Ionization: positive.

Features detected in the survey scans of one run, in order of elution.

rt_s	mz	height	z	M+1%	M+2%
434	487.344	6.6e1	-	-	-
434	621.436	6.1e1	1	52	-
434	133.101	4.4e1	-	-	-
434	387.148	4.2e1	-	-	-
434	594.278	3.9e1	-	-	-
434	277.216	3.7e1	-	-	-
434	135.116	3.4e1	-	-	-
434	258.198	2.1e1	-	-	-
434	360.275	6.7e1	-	-	-
434	962.439	1.7e1	-	-	-
434	722.383	1.5e1	-	-	-
435	307.086	5.4e1	-	-	-
435	315.234	1.3e1	-	-	-
436	598.323	1.8e1	-	-	-
436	158.006	2.7e1	-	-	-
437	557.170	2.8e1	-	-	-
437	420.217	1.3e1	-	-	-
437	497.151	4.5e1	-	-	-
438	297.219	2.8e1	-	-	-
438	211.135	5.8e1	-	-	-
438	151.110	1.9e1	-	-	-
438	139.987	1.7e1	-	-	-
440	115.962	2.0e1	-	-	-
440	145.933	1.4e1	-	-	-
441	111.981	2.4e1	-	-	-
442	141.959	3.9e1	-	-	-
442	112.966	1.4e1	-	-	-
443	528.160	3.6e1	-	-	-
443	154.995	1.4e1	-	-	-
445	186.958	4.0e1	-	-	-
446	158.002	2.9e1	-	-	-
446	102.013	1.4e1	-	-	-
448	186.955	3.1e1	-	-	-
448	130.968	6.3e1	-	-	-
448	100.509	1.7e1	-	-	-
450	145.938	1.4e1	-	-	-
451	712.402	5.3e1	-	-	-
451	278.219	7.1e1	-	-	-
451	362.295	5.2e1	-	-	-
451	683.464	5.2e1	-	-	-
451	186.960	3.6e1	-	-	-
451	388.173	2.3e1	-	-	-
452	167.142	3.2e1	-	-	-
452	159.117	6.3e1	-	-	-
452	696.375	1.7e1	-	-	-
452	1068.572	1.3e1	-	-	-
453	171.103	2.5e1	-	-	-
453	110.021	1.4e1	-	-	-
453	481.313	2.6e1	-	-	-
454	612.296	4.2e1	-	-	-
454	133.105	3.6e1	-	-	-
454	389.162	2.9e1	-	-	-
454	158.007	1.8e1	-	-	-
454	697.392	1.4e1	-	-	-
454	147.117	3.0e1	-	-	-
454	308.092	2.6e1	-	-	-
454	696.393	1.9e1	-	-	-
455	507.371	7.0e1	-	-	-
455	111.984	1.6e1	-	-	-
456	257.223	1.6e1	-	-	-
457	613.295	3.5e1	-	-	-
457	490.358	1.7e1	-	-	-
457	165.129	4.4e1	-	-	-
457	110.015	1.8e1	-	-	-
457	119.086	1.4e1	-	-	-
457	162.136	1.3e1	-	-	-
458	362.291	6.3e1	-	-	-
458	683.473	5.3e1	-	-	-
458	625.460	2.6e1	-	-	-
458	768.301	1.5e1	-	-	-
458	197.153	4.8e1	-	-	-
458	1100.573	3.2e1	-	-	-
458	386.174	2.8e1	-	-	-
459	736.362	1.6e1	-	-	-
459	196.141	6.5e1	-	-	-
459	367.159	3.9e1	-	-	-
459	721.399	3.2e1	-	-	-
459	696.395	2.4e1	-	-	-
459	186.960	2.3e1	-	-	-
459	699.428	2.2e1	-	-	-
459	169.974	1.6e1	-	-	-
460	196.145	5.6e1	-	-	-
460	133.100	4.6e1	-	-	-
460	596.302	3.2e1	-	-	-
460	388.180	2.5e1	-	-	-
460	710.411	2.2e1	-	-	-
460	589.438	1.6e1	-	-	-
460	726.397	1.5e1	-	-	-
460	115.963	1.4e1	-	-	-
460	159.120	7.1e1	-	-	-
460	135.116	5.0e1	-	-	-
460	389.171	3.5e1	-	-	-
460	151.111	2.8e1	-	-	-
460	121.104	2.0e1	-	-	-
461	683.468	6.0e1	1	38	-
461	1098.555	4.7e1	1	43	-
461	167.144	3.8e1	-	-	-
461	607.455	3.7e1	-	-	-
461	171.101	3.4e1	-	-	-
461	313.242	2.8e1	-	-	-
461	626.463	1.6e1	-	-	-
461	271.085	1.6e1	-	-	-
461	330.264	1.5e1	-	-	-
461	369.206	6.5e1	-	-	-
461	376.306	5.6e1	-	-	-
461	367.152	3.7e1	-	-	-
461	481.315	3.6e1	-	-	-
462	597.306	2.5e1	-	-	-
462	130.970	3.7e1	-	-	-
463	162.140	1.6e1	-	-	-
463	1543.907	1.7e1	-	-	-
464	158.002	3.0e1	-	-	-
464	271.089	3.4e1	-	-	-
465	275.201	1.7e1	-	-	-
465	269.082	5.0e1	-	-	-
465	111.983	2.0e1	-	-	-
466	238.066	5.5e1	-	-	-
466	112.015	3.2e1	-	-	-
466	110.018	2.0e1	-	-	-
466	139.987	1.4e1	-	-	-
466	141.961	4.0e1	-	-	-
466	154.989	2.1e1	-	-	-
467	482.234	4.5e1	-	-	-
467	130.010	2.0e1	-	-	-
467	279.092	4.8e1	-	-	-
467	269.088	3.5e1	-	-	-
469	141.964	4.2e1	-	-	-
469	114.971	1.5e1	-	-	-
470	607.302	4.8e1	-	-	-
470	171.995	1.5e1	-	-	-
470	102.016	1.3e1	-	-	-
471	257.227	5.5e1	-	-	-
471	551.308	3.3e1	-	-	-
471	302.257	2.8e1	-	-	-
471	293.216	1.4e1	-	-	-
471	639.241	6.5e1	1	34	-
472	602.340	3.3e1	-	-	-
472	110.020	1.9e1	-	-	-
472	284.241	1.6e1	-	-	-
472	130.012	1.6e1	-	-	-
472	529.274	1.5e1	-	-	-
473	115.969	1.8e1	-	-	-
473	569.324	1.7e1	-	-	-
473	548.299	1.5e1	-	-	-
473	511.277	1.5e1	-	-	-
474	112.016	3.9e1	-	-	-
475	113.963	5.4e1	-	-	-
475	547.275	2.5e1	-	-	-
475	636.222	2.3e1	-	-	-
476	257.230	6.0e1	-	-	-
476	603.349	1.6e1	-	-	-
477	680.265	3.2e1	-	-	-
478	186.958	4.7e1	-	-	-
478	141.963	4.0e1	-	-	-
478	487.283	2.4e1	-	-	-
478	636.239	2.2e1	-	-	-
480	639.234	6.5e1	-	-	-
481	684.252	2.3e1	-	-	-
481	602.348	5.0e1	-	-	-
481	485.285	2.3e1	-	-	-
481	115.963	2.0e1	-	-	-
482	283.246	5.7e1	-	-	-
482	505.272	4.8e1	-	-	-
482	532.290	2.6e1	-	-	-
482	100.508	2.1e1	-	-	-
482	186.963	4.1e1	-	-	-
482	680.274	3.4e1	-	-	-
482	679.264	3.2e1	-	-	-
483	283.241	6.2e1	-	-	-
483	607.304	5.6e1	-	-	-
483	637.247	1.8e1	-	-	-
483	1222.565	1.6e1	-	-	-
484	299.238	3.2e1	-	-	-
484	284.249	1.6e1	-	-	-
485	182.984	1.5e1	-	-	-
486	547.284	3.3e1	-	-	-
486	186.955	4.4e1	-	-	-
486	158.001	2.6e1	-	-	-
486	565.299	1.6e1	-	-	-
487	158.006	2.0e1	-	-	-
487	149.024	1.7e1	-	-	-
488	102.012	1.5e1	-	-	-
488	115.965	2.7e1	-	-	-
489	139.991	1.6e1	-	-	-
489	171.993	1.2e1	-	-	-
491	228.197	2.2e1	-	-	-
491	112.961	1.8e1	-	-	-
491	275.202	1.3e1	-	-	-
492	141.960	5.2e1	-	-	-
492	110.018	3.2e1	-	-	-
492	169.983	2.1e1	-	-	-
493	128.953	6.9e1	-	-	-
494	158.006	3.1e1	-	-	-
494	112.958	1.9e1	-	-	-
495	149.028	1.6e1	-	-	-
496	159.966	1.5e1	-	-	-
496	1461.591	1.9e1	-	-	-
497	186.959	4.7e1	-	-	-
497	241.891	1.4e1	-	-	-
498	128.954	6.5e1	-	-	-
498	102.017	1.6e1	-	-	-
498	228.198	3.4e1	-	-	-
499	130.007	1.3e1	-	-	-
501	169.979	2.2e1	-	-	-
501	143.962	1.5e1	-	-	-
502	130.967	6.0e1	-	-	-
502	102.013	1.6e1	-	-	-
503	130.011	1.8e1	-	-	-
504	113.965	6.4e1	-	-	-
505	141.962	4.5e1	-	-	-
506	114.968	1.4e1	-	-	-
506	228.198	2.5e1	-	-	-
506	100.507	2.2e1	-	-	-
508	141.964	5.2e1	-	-	-
508	159.965	1.4e1	-	-	-
508	130.013	1.6e1	-	-	-
510	128.951	5.6e1	-	-	-
510	154.996	1.8e1	-	-	-
511	112.016	4.9e1	-	-	-
511	115.966	1.9e1	-	-	-
511	156.970	1.3e1	-	-	-
511	159.969	1.5e1	-	-	-
513	295.226	1.6e1	-	-	-
515	158.002	3.1e1	-	-	-
515	111.983	3.0e1	-	-	-
516	130.009	1.6e1	-	-	-
517	324.218	6.0e1	-	-	-
517	139.994	1.8e1	-	-	-
519	130.968	6.3e1	-	-	-
519	182.978	1.9e1	-	-	-
520	171.992	1.5e1	-	-	-
521	128.953	5.4e1	-	-	-
522	169.983	1.6e1	-	-	-
523	111.520	1.7e1	-	-	-
523	171.996	1.4e1	-	-	-
524	141.960	5.7e1	-	-	-
524	186.959	5.3e1	-	-	-
525	158.006	3.0e1	-	-	-
525	110.019	2.6e1	-	-	-
525	139.986	2.2e1	-	-	-
526	184.981	1.5e1	-	-	-
526	111.518	1.8e1	-	-	-
526	130.012	1.4e1	-	-	-
528	113.965	6.7e1	-	-	-
528	114.970	1.4e1	-	-	-
529	158.002	2.8e1	-	-	-
529	145.925	1.5e1	-	-	-
531	139.985	2.1e1	-	-	-
531	128.949	5.0e1	-	-	-
533	141.961	4.3e1	-	-	-
533	157.998	2.3e1	-	-	-
533	275.197	3.5e1	-	-	-
534	184.990	1.3e1	-	-	-
534	111.984	2.3e1	-	-	-
534	143.963	2.1e1	-	-	-
535	111.520	1.7e1	-	-	-
536	115.967	3.0e1	-	-	-
536	128.956	4.7e1	-	-	-
536	241.886	1.6e1	-	-	-
537	110.017	2.9e1	-	-	-
537	159.965	1.3e1	-	-	-
537	130.011	1.7e1	-	-	-
539	474.247	5.5e1	-	-	-
539	410.162	2.3e1	-	-	-
539	267.126	4.5e1	-	-	-
539	389.190	3.1e1	-	-	-
540	466.223	4.6e1	-	-	-
541	111.524	1.5e1	-	-	-
541	128.953	5.0e1	-	-	-
541	143.964	1.6e1	-	-	-
542	275.204	4.5e1	-	-	-
543	241.883	1.7e1	-	-	-
543	405.208	1.5e1	-	-	-
543	486.096	2.2e1	-	-	-
544	154.996	1.9e1	-	-	-
544	409.167	6.4e1	-	-	-
545	110.017	3.2e1	-	-	-
545	130.006	1.6e1	-	-	-
545	141.960	4.6e1	-	-	-
545	112.958	1.4e1	-	-	-
546	186.961	4.8e1	-	-	-
546	425.132	3.4e1	-	-	-
548	409.159	6.6e1	-	-	-
548	184.985	1.5e1	-	-	-
549	141.965	4.3e1	-	-	-
549	147.064	1.6e1	-	-	-
549	487.107	1.3e1	-	-	-
549	475.243	1.5e1	-	-	-
550	128.953	5.2e1	-	-	-
551	434.248	1.3e1	-	-	-
552	474.254	5.2e1	-	-	-
552	281.100	3.2e1	-	-	-
552	425.140	2.8e1	-	-	-
552	366.037	1.3e1	-	-	-
553	130.968	5.5e1	-	-	-
553	488.258	1.7e1	-	-	-
553	790.384	1.9e1	1	57	-
553	130.007	1.6e1	-	-	-
554	267.125	4.1e1	-	-	-
554	110.020	3.1e1	-	-	-
554	486.098	3.3e1	-	-	-
555	115.966	2.5e1	-	-	-
555	143.956	1.6e1	-	-	-
555	112.960	1.3e1	-	-	-
556	790.371	2.4e1	-	-	-
556	111.983	1.9e1	-	-	-
556	795.326	1.3e1	-	-	-
557	489.112	1.5e1	-	-	-
557	404.205	6.6e1	-	-	-
557	474.246	5.2e1	1	35	-
557	281.110	2.3e1	-	-	-
557	410.176	1.8e1	-	-	-
557	241.879	1.8e1	-	-	-
557	169.980	1.6e1	-	-	-
558	121.066	5.9e1	-	-	-
558	426.131	1.3e1	-	-	-
558	141.960	5.1e1	-	-	-
558	154.991	1.8e1	-	-	-
559	186.959	4.4e1	-	-	-
560	139.984	2.6e1	-	-	-
560	100.509	2.2e1	-	-	-
560	111.519	2.2e1	-	-	-
561	128.953	5.3e1	-	-	-
561	182.982	1.7e1	-	-	-
562	130.013	1.4e1	-	-	-
562	241.890	1.7e1	-	-	-
563	140.995	1.4e1	-	-	-
563	186.962	4.0e1	-	-	-
565	169.985	1.6e1	-	-	-
565	141.959	5.3e1	-	-	-
566	154.995	1.7e1	-	-	-
566	171.989	1.5e1	-	-	-
567	157.999	2.3e1	-	-	-
567	184.986	1.8e1	-	-	-
567	145.931	1.4e1	-	-	-
568	139.989	2.3e1	-	-	-
568	143.959	2.2e1	-	-	-
569	112.016	5.5e1	-	-	-
569	158.003	2.8e1	-	-	-
570	141.961	5.2e1	-	-	-
570	110.020	3.1e1	-	-	-
572	115.969	2.0e1	-	-	-
572	154.993	1.7e1	-	-	-
572	110.018	3.4e1	-	-	-
574	143.959	1.7e1	-	-	-
574	275.200	1.6e1	-	-	-
574	145.933	1.6e1	-	-	-
575	128.953	5.4e1	-	-	-
575	112.519	1.3e1	-	-	-
579	171.990	1.3e1	-	-	-
579	130.007	1.6e1	-	-	-
580	241.886	2.6e1	-	-	-
580	158.003	2.6e1	-	-	-
580	169.978	1.7e1	-	-	-
581	113.965	6.6e1	-	-	-
581	111.983	2.8e1	-	-	-
583	143.965	1.5e1	-	-	-
585	275.202	1.5e1	-	-	-
585	139.992	2.7e1	-	-	-
585	293.212	1.3e1	-	-	-
587	275.195	1.7e1	-	-	-
587	111.521	1.6e1	-	-	-
587	113.012	1.3e1	-	-	-
588	183.080	2.1e1	-	-	-
589	139.986	2.0e1	-	-	-
590	186.959	4.5e1	-	-	-
591	100.511	2.8e1	-	-	-
591	102.013	1.4e1	-	-	-
591	159.969	1.4e1	-	-	-
591	165.988	1.3e1	-	-	-
592	143.961	2.0e1	-	-	-
592	154.989	2.1e1	-	-	-
593	130.968	4.9e1	-	-	-
593	115.965	2.4e1	-	-	-
594	171.993	1.6e1	-	-	-
595	111.983	2.3e1	-	-	-
596	112.962	1.4e1	-	-	-
597	415.214	3.4e1	-	-	-
597	446.251	2.3e1	-	-	-
597	110.018	3.5e1	-	-	-
598	128.951	3.9e1	-	-	-
598	169.982	1.9e1	-	-	-
599	112.516	1.3e1	-	-	-
600	130.007	1.8e1	-	-	-
601	337.230	3.0e1	-	-	-
601	139.987	2.9e1	-	-	-
602	182.989	1.6e1	-	-	-
603	183.081	2.4e1	-	-	-
604	128.953	4.3e1	-	-	-
605	158.002	2.8e1	-	-	-
605	117.935	1.4e1	-	-	-
606	100.508	2.5e1	-	-	-
607	110.017	3.0e1	-	-	-
607	184.987	2.2e1	-	-	-
607	404.338	2.8e1	-	-	-
607	115.965	2.6e1	-	-	-
608	360.313	4.2e1	1	27	-
608	159.962	1.4e1	-	-	-
609	191.180	2.5e1	-	-	-
609	346.297	5.4e1	-	-	-
